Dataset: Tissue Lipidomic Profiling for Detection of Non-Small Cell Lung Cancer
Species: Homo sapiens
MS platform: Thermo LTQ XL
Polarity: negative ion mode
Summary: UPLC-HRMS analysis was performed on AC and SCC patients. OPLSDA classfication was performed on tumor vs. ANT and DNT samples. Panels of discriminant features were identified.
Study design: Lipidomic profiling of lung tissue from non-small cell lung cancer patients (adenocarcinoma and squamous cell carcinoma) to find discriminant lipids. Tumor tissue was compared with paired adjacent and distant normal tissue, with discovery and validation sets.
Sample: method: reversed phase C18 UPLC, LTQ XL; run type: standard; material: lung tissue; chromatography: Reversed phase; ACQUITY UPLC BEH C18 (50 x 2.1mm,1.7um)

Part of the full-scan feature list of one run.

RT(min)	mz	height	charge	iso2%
7.52	173.1173	2.6e4	-	-
7.52	172.9983	2.3e4	-	-
7.54	297.8544	4.2e4	-	-
7.54	199.8490	3.8e4	-	-
7.54	303.0712	3.1e4	-	-
7.54	384.9355	3.0e4	-	-
7.54	167.9024	3.0e4	-	-
7.54	122.0315	2.3e4	-	-
7.56	178.0612	4.5e4	-	-
7.56	204.0297	3.4e4	-	-
7.56	338.7882	2.8e4	-	-
7.58	134.0234	3.2e4	-	-
7.58	143.0432	3.1e4	-	-
7.58	142.0227	3.1e4	-	-
7.58	179.0453	2.8e4	-	-
7.58	157.0144	2.8e4	-	-
7.58	212.0823	2.6e4	-	-
7.58	207.9753	2.6e4	-	-
7.58	127.0136	2.3e4	-	-
7.60	324.9425	4.3e4	-	-
7.60	172.0619	3.4e4	-	-
7.60	175.0139	3.0e4	-	-
7.62	358.9517	3.3e4	-	-
7.62	157.8712	2.7e4	-	-
7.64	204.0407	3.5e4	-	-
7.66	229.0362	3.6e4	-	-
7.66	280.9828	3.5e4	-	-
7.66	157.0859	3.5e4	-	-
7.66	133.0225	3.3e4	-	-
7.66	173.0711	2.4e4	-	-
7.68	148.0392	2.7e4	-	-
7.70	176.8251	3.4e4	-	-
7.72	217.0724	3.3e4	-	-
7.72	228.1600	3.1e4	-	-
7.72	226.0617	3.0e4	-	-
7.72	252.0235	2.8e4	-	-
7.72	175.9585	2.6e4	-	-
7.72	151.0138	2.5e4	-	-
7.74	163.0390	4.4e4	-	-
7.74	201.1125	4.2e4	-	-
